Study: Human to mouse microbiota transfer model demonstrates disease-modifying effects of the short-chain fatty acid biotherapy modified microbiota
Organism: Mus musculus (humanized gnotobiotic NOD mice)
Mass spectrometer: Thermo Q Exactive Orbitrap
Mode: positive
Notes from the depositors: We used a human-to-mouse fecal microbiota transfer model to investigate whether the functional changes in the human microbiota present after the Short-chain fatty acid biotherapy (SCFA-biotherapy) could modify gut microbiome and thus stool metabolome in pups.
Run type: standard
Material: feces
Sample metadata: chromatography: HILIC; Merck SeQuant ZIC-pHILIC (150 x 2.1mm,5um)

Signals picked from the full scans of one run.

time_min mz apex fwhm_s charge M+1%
7.69 139.051 7.2e5 21 1 9
7.71 252.110 2.3e6 15 - -
7.73 202.181 4.7e6 25 - -
7.81 162.055 7.1e5 16 - -
7.82 116.071 8.5e5 14 - -
7.84 134.081 4.4e6 13 1 7
7.92 144.982 2.5e6 471 1 6
7.95 192.066 1.7e6 19 1 11
7.98 146.060 1.2e6 16 1 10
8.05 399.128 1.4e6 20 1 21
8.06 377.146 4.8e6 20 1 20
8.16 120.045 7.2e5 13 - -
8.27 116.071 1.0e6 13 1 7
8.42 151.075 1.6e6 14 1 6
8.43 150.078 8.5e7 14 1 6
8.50 113.035 2.0e6 12 - -
8.50 156.999 1.0e6 13 - -
8.51 104.071 1.2e6 105 - -
8.53 162.055 1.4e7 18 1 10
8.54 250.051 6.9e5 16 - -
8.58 148.043 1.4e6 13 - -
8.59 206.045 7.1e5 16 1 15
8.67 242.101 1.1e6 14 1 11
8.69 220.118 1.1e7 14 1 10
8.98 130.159 1.4e7 39 1 9
9.01 157.061 8.4e5 35 - -
9.12 150.113 2.3e6 17 - -
9.18 130.065 1.5e6 13 1 11
9.20 176.071 7.5e6 14 1 11
9.20 345.087 1.0e6 14 1 28
9.31 137.046 2.1e6 14 1 7
9.43 373.234 1.5e7 155 1 21
9.51 330.060 1.4e7 13 1 12
9.51 141.114 3.3e6 299 - -
9.52 114.053 1.1e6 9 - -
9.55 114.066 1.7e8 12 1 5
9.55 115.064 2.1e6 12 - -
9.57 136.048 1.9e6 13 1 7
9.58 227.126 2.0e6 10 - -
9.58 114.075 1.4e6 12 - -
9.58 349.265 1.2e6 130 - -
9.60 114.051 1.2e6 8 - -
9.62 114.060 9.4e5 13 - -
9.63 114.077 9.3e5 12 - -
9.76 100.112 9.0e5 83 - -
9.81 162.055 5.4e6 14 1 9
9.96 190.108 7.6e5 217 - -
9.99 171.113 3.8e6 388 - -
9.99 104.071 1.9e6 79 - -
10.01 121.036 7.7e5 16 - -
10.01 196.076 7.0e5 14 - -
10.03 269.075 2.3e6 15 - -
10.03 112.051 1.9e6 4 - -
10.03 121.040 8.0e5 6 - -
10.04 196.061 1.4e8 14 1 10
10.04 234.078 8.2e6 21 1 8
10.04 247.093 1.9e6 13 1 9
10.04 413.096 8.4e5 10 1 25
10.04 391.114 7.0e5 10 1 27
10.06 121.029 1.5e8 14 1 8
10.06 218.043 1.9e7 14 1 10
10.06 250.051 2.9e6 18 1 9
10.06 240.025 2.3e6 14 1 10
10.06 134.060 1.4e6 14 - -
10.06 280.017 1.1e6 15 - -
10.07 234.017 1.6e6 14 - -
10.07 196.091 9.9e5 9 - -
10.12 345.989 7.9e5 15 - -
10.17 137.046 1.2e6 14 - -
10.23 228.098 9.0e6 15 1 10
10.24 112.051 2.3e7 14 1 5
10.24 250.080 1.6e6 13 1 12
10.24 198.103 7.8e5 8 - -
10.26 110.071 2.0e6 14 - -
10.26 156.077 1.4e6 13 - -
10.26 180.077 8.1e5 13 - -
10.26 152.082 7.7e5 13 - -
10.28 198.088 1.5e8 13 1 8
10.31 198.107 1.2e6 13 - -
10.31 198.073 1.0e6 13 - -
10.32 154.050 2.7e6 14 1 8
10.32 198.118 7.6e5 12 - -
10.39 97.991 7.9e5 72 - -
10.45 280.091 3.7e6 15 1 11
10.47 258.109 2.9e7 16 1 11
10.48 126.066 1.2e7 14 1 6
10.48 296.065 9.2e5 14 - -
10.59 204.124 1.7e7 14 1 11
10.59 209.093 2.1e6 17 1 11
10.61 239.106 7.8e6 14 1 9
10.63 261.088 8.4e5 13 1 14
10.74 189.087 7.8e7 12 1 8
10.74 130.050 2.1e7 12 1 6
10.74 192.139 2.0e7 43 1 13
10.74 171.077 2.2e6 12 1 8
10.74 129.066 1.7e6 12 1 6
10.74 147.077 8.9e5 12 - -
10.75 259.104 1.5e7 15 1 10
10.75 211.070 1.2e7 12 1 10
10.75 172.061 8.5e6 12 1 8
10.77 281.086 4.8e6 15 1 11
11.05 132.102 1.3e7 14 1 7
11.05 86.097 7.7e5 15 - -
11.09 118.086 1.5e6 19 - -
11.21 139.051 1.9e6 14 1 8
11.23 457.113 9.1e5 18 1 26
11.23 245.076 7.9e5 12 1 10
11.24 112.059 8.9e5 12 - -
11.28 112.051 1.1e8 13 1 5
11.28 223.094 1.3e7 11 1 9
11.28 113.048 1.3e6 13 - -
11.29 134.033 6.2e6 17 1 4
11.31 150.007 9.0e5 17 - -
11.50 138.055 1.3e6 13 1 8
11.56 127.073 2.3e6 16 1 5
11.66 155.054 1.1e6 13 - -
11.75 132.102 4.7e6 13 1 7
11.81 151.039 7.9e5 14 1 14
11.86 112.051 1.7e6 16 - -
11.88 244.093 2.6e6 15 1 10
11.91 266.075 9.4e5 14 - -
12.04 267.059 1.5e6 14 - -
12.04 132.045 8.1e5 13 1 12
12.05 206.045 5.3e7 16 1 11
12.05 178.050 8.9e5 14 - -
12.07 201.066 7.2e5 16 1 19
12.10 234.918 2.3e6 291 - -
12.19 194.118 3.1e6 286 - -
12.19 130.103 1.2e6 5 - -
12.19 130.068 8.6e5 8 - -
12.19 130.078 7.9e5 13 - -
12.21 178.123 9.2e5 45 - -
12.23 130.100 7.3e5 10 - -
12.26 130.087 1.2e8 13 1 6
12.26 296.919 7.7e5 264 - -
12.27 212.096 7.6e7 299 1 8
12.27 224.129 2.6e6 279 - -
12.29 104.071 2.7e6 184 - -
12.29 97.991 1.0e6 101 - -
12.29 130.097 9.4e5 15 - -
12.34 351.251 2.5e6 184 2 46
12.34 475.326 1.2e6 134 - -
12.34 112.051 8.2e5 4 - -
12.41 118.086 7.8e6 15 1 5
12.59 340.882 7.7e5 259 - -
12.60 152.057 2.4e6 17 1 6
12.65 306.081 7.4e6 19 1 11
12.67 284.099 6.3e6 18 1 12
12.67 154.050 2.2e6 15 1 9
12.67 136.040 2.0e6 15 - -
12.68 322.055 2.6e6 19 1 13
12.70 116.071 8.5e5 16 - -
12.78 97.991 1.0e6 22 - -
12.83 318.900 9.4e5 271 - -
12.98 146.130 9.7e5 11 - -
13.00 128.954 1.0e7 500 - -
13.01 146.118 1.1e8 14 1 8
13.01 162.113 6.2e6 14 1 8
13.01 226.091 1.7e6 19 1 15
13.05 274.911 1.2e6 273 - -
13.06 225.087 1.6e7 18 - -
13.08 208.061 2.5e6 19 - -
13.08 247.069 1.2e6 18 1 17
13.09 97.991 1.0e6 31 - -
13.11 175.058 1.0e7 14 1 6
13.11 182.082 3.3e6 16 1 9
13.16 168.946 1.8e6 301 - -
13.17 104.071 2.4e6 86 - -
13.41 97.991 1.1e6 7 - -
13.50 97.991 1.1e6 8 - -
13.65 217.069 2.1e6 15 1 10
13.81 97.991 1.1e6 23 - -
13.97 181.065 5.2e6 15 1 6
14.09 258.111 3.2e6 13 1 10
14.16 219.027 1.0e6 19 1 9
14.17 203.053 1.1e7 17 1 7
14.51 217.108 1.2e6 17 - -
14.53 217.112 7.6e5 12 - -
14.54 217.094 7.0e5 7 - -
14.56 120.066 2.4e6 15 - -
14.56 217.152 8.7e5 14 - -
14.59 217.130 1.2e8 14 1 8
14.61 132.077 7.7e6 13 1 5
14.62 156.077 3.5e7 25 1 7
14.62 130.159 2.8e6 44 - -
14.64 110.071 1.9e6 24 - -
15.00 158.082 8.4e5 15 1 7
15.02 175.108 2.8e7 13 1 7
15.02 127.087 8.9e5 13 - -
15.02 115.087 7.4e5 12 1 11
15.04 190.119 2.4e7 13 1 8
15.04 173.093 3.0e6 15 1 8
15.04 157.098 1.2e6 14 - -
15.05 146.093 8.0e6 14 1 6
15.05 228.075 9.4e5 14 1 12
15.20 146.165 1.2e6 404 - -
15.31 104.071 1.2e6 23 - -
15.37 118.086 2.0e7 14 1 6
15.37 101.060 2.0e6 14 1 6
15.39 104.071 1.3e6 9 1 7
15.39 100.076 1.1e6 14 - -
15.41 122.081 4.0e6 19 1 5
15.81 290.089 7.4e5 87 1 14
15.87 159.077 1.9e6 14 1 7
15.90 176.103 4.7e6 14 1 8
16.03 289.096 1.3e6 91 - -
16.08 288.094 9.8e6 101 - -
16.43 250.051 2.3e6 109 - -
16.67 130.050 8.0e5 14 - -
16.71 191.067 3.6e6 12 1 8
16.71 213.049 9.4e5 11 1 7
16.71 148.061 8.7e5 11 - -
16.79 144.928 1.5e6 222 - -
17.49 97.991 2.3e6 338 - -
17.65 162.929 1.3e6 266 - -
17.78 202.922 1.4e6 292 - -
17.88 268.894 1.1e6 310 - -
18.58 164.921 1.4e6 100 - -
18.74 142.939 1.7e6 43 - -
18.74 262.888 1.2e6 28 - -
18.80 106.086 7.0e5 35 1 8
19.11 204.914 7.1e5 118 - -
20.25 89.071 7.4e5 11 - -
20.44 89.071 8.6e5 14 - -
20.55 97.991 3.0e6 64 - -
20.63 268.894 9.0e5 477 - -
20.70 104.107 3.2e7 20 1 6
20.82 139.018 2.8e6 741 - -
20.87 203.151 4.5e7 15 1 8
20.87 89.071 8.2e5 12 - -
20.95 202.922 1.4e6 478 - -
21.08 89.071 8.8e5 9 - -
21.48 162.929 1.4e6 479 - -
21.60 146.166 1.4e6 205 1 11
21.60 166.090 1.2e6 505 - -
22.98 168.102 2.2e6 106 - -
23.03 150.092 8.2e6 102 1 10
25.91 137.071 1.5e6 52 - -
26.19 97.991 3.8e6 386 - -
26.42 250.051 2.0e6 224 - -
26.77 96.957 7.6e5 422 - -
27.06 333.147 1.2e6 8 1 19
27.08 234.078 5.3e6 208 - -
27.09 317.173 4.4e6 8 1 18
27.09 196.955 2.0e6 8 - -
27.09 104.071 1.3e6 20 - -
27.11 165.055 3.2e6 10 1 10
27.11 221.118 1.6e6 11 1 16
27.11 277.180 1.5e6 10 1 22
27.11 312.217 1.4e6 11 1 19
27.11 203.107 1.2e6 10 1 16
27.11 123.044 9.9e5 10 1 9
27.11 256.155 9.7e5 11 1 10
27.11 140.997 7.6e5 132 - -
27.12 161.096 2.6e6 11 1 14
27.12 183.066 2.5e6 10 1 10
27.12 294.207 1.5e6 11 - -
27.12 296.222 1.4e6 9 1 22
27.12 212.079 7.7e5 157 - -
27.16 102.091 2.0e6 20 1 9
27.16 212.074 8.1e5 151 - -
27.16 103.087 7.2e5 14 - -
27.17 274.932 1.4e6 9 - -
27.19 212.095 1.0e8 189 1 8
27.19 171.113 3.1e6 37 1 11
27.20 313.984 9.5e5 9 - -
27.20 194.085 8.5e5 26 - -
27.26 131.118 7.0e5 31 - -
27.31 194.118 2.2e6 42 - -
27.31 349.265 1.3e6 27 - -
27.37 116.107 7.3e5 26 - -
27.39 271.202 8.5e5 19 - -
27.40 144.139 3.8e6 20 - -
27.40 278.213 3.6e6 22 - -
27.40 279.159 3.6e6 22 - -
27.40 272.259 1.8e6 13 - -
27.40 243.207 1.4e6 19 - -
27.40 199.170 1.4e6 18 - -
27.40 401.247 1.0e6 22 - -
27.40 295.238 1.0e6 18 - -
27.40 208.170 9.5e5 21 - -
27.40 379.238 6.9e5 18 - -
27.42 276.196 5.3e7 24 1 18
27.42 497.338 4.7e6 21 - -
27.42 228.196 4.1e6 26 - -
27.42 223.097 3.7e6 21 1 14
27.42 177.055 3.3e6 23 1 17
27.42 383.218 3.1e6 32 - -
27.42 331.254 2.5e6 74 - -
27.42 340.340 2.0e6 4 - -
27.42 447.916 7.0e5 19 - -
27.43 239.128 1.2e7 22 1 15
27.43 192.139 1.8e6 21 - -
27.43 234.185 1.4e6 24 - -
27.43 234.134 1.3e6 26 - -
27.43 207.160 1.3e6 21 - -
27.43 212.165 1.1e6 20 - -
27.43 327.009 7.7e5 17 - -
27.43 249.185 7.5e5 21 - -
27.45 453.344 2.5e8 59 1 27
27.45 227.176 1.3e8 28 1 13
27.45 470.371 4.8e7 37 1 27
27.45 163.076 1.1e7 21 1 10
27.45 696.538 1.0e7 57 - -
27.45 276.728 5.2e6 79 - -
27.45 149.024 5.1e6 24 1 14
27.45 400.244 4.8e6 35 - -
27.45 238.181 1.9e6 23 - -
27.45 254.175 1.5e6 18 - -
27.45 304.249 1.4e6 23 - -
27.45 253.191 1.3e6 21 - -
27.45 393.312 1.3e6 24 1 35
27.45 343.295 1.3e6 19 - -
27.45 338.342 1.2e6 21 - -
27.45 698.544 1.1e6 44 - -
27.45 348.257 1.1e6 24 - -
27.45 329.006 1.0e6 19 - -
27.45 249.206 1.0e6 8 - -
27.45 142.123 7.6e5 16 - -
27.46 340.260 4.1e8 64 2 40
27.46 114.091 1.9e6 27 - -
27.46 238.144 1.4e6 29 - -
27.46 256.155 1.3e6 19 - -
27.46 149.118 1.1e6 21 - -
27.46 150.113 1.0e6 38 - -
27.46 462.353 9.8e5 13 2 69
27.46 252.159 7.1e5 16 - -
27.46 353.207 7.0e5 22 - -
27.48 158.154 5.0e6 22 1 12
27.48 351.251 4.9e6 57 2 44
27.48 360.181 2.7e6 21 - -
27.48 209.165 1.8e6 28 - -
27.48 228.232 1.6e6 17 - -
27.48 197.129 1.2e6 20 - -
27.48 155.118 1.1e6 26 - -
27.48 362.242 9.9e5 31 - -
27.48 171.150 8.8e5 24 - -
27.48 194.154 7.9e5 22 - -
27.48 253.180 7.7e5 23 - -
27.49 341.764 7.2e6 57 - -
27.49 227.677 2.9e6 65 - -
27.49 498.343 1.3e6 23 - -
27.49 275.176 1.2e6 20 - -
27.49 313.176 8.0e5 20 - -
27.49 113.335 6.9e5 41 - -
27.51 222.149 3.5e6 19 - -
27.51 217.108 2.2e6 53 - -
27.51 453.410 1.7e6 38 - -
27.51 123.055 1.2e6 29 - -
27.51 227.199 1.1e6 27 - -
27.51 215.176 9.9e5 60 - -
27.51 214.181 7.5e5 21 - -
27.53 697.541 4.5e6 56 - -
27.53 172.170 2.5e6 17 - -
27.53 172.134 2.4e6 48 - -
27.53 472.377 2.3e6 28 - -
27.53 340.316 1.8e6 15 2 40
27.53 682.520 1.4e6 54 - -
27.53 453.429 9.9e5 10 - -
27.53 248.165 9.4e5 22 - -
27.54 341.263 3.6e7 66 1 3
27.54 200.201 7.1e6 17 1 15
27.54 220.134 2.0e6 24 - -
27.54 453.397 1.4e6 30 - -
27.54 340.717 1.3e6 16 - -
27.54 85.064 1.3e6 42 - -
27.54 384.222 9.1e5 22 - -
27.54 224.165 7.2e5 22 - -
27.56 279.216 8.7e5 12 - -
27.56 143.040 7.7e5 29 - -
27.56 187.145 7.0e5 17 - -
27.57 316.189 1.7e6 19 - -
27.57 365.207 1.2e6 19 - -
27.57 210.186 9.8e5 21 - -
27.57 129.102 8.3e5 14 - -
27.59 679.512 7.9e7 63 1 41
27.59 701.494 3.0e6 60 1 50
27.59 475.325 2.8e6 33 - -
27.59 343.154 2.4e6 24 - -
27.59 405.199 1.5e6 27 - -
27.59 100.112 8.7e5 50 - -
27.59 166.087 7.8e5 22 - -
27.59 182.118 7.3e5 26 - -
27.60 453.846 7.1e6 61 - -
27.62 340.204 1.7e6 17 2 42
27.62 453.259 8.4e5 16 - -
27.63 331.756 1.2e6 26 - -
27.66 340.303 2.7e6 56 - -
27.68 225.196 3.3e6 18 - -
27.71 236.074 1.0e6 17 - -
27.71 195.124 7.4e5 29 - -
27.71 253.047 7.3e5 13 - -
27.74 340.294 2.0e6 19 - -
27.74 180.102 1.7e6 17 - -
27.76 340.328 2.2e6 8 2 38
27.76 340.181 1.6e6 8 - -
27.76 453.448 8.4e5 8 - -
27.77 150.092 1.1e6 84 - -
27.82 198.005 1.5e6 13 - -
27.85 340.226 2.0e6 60 - -
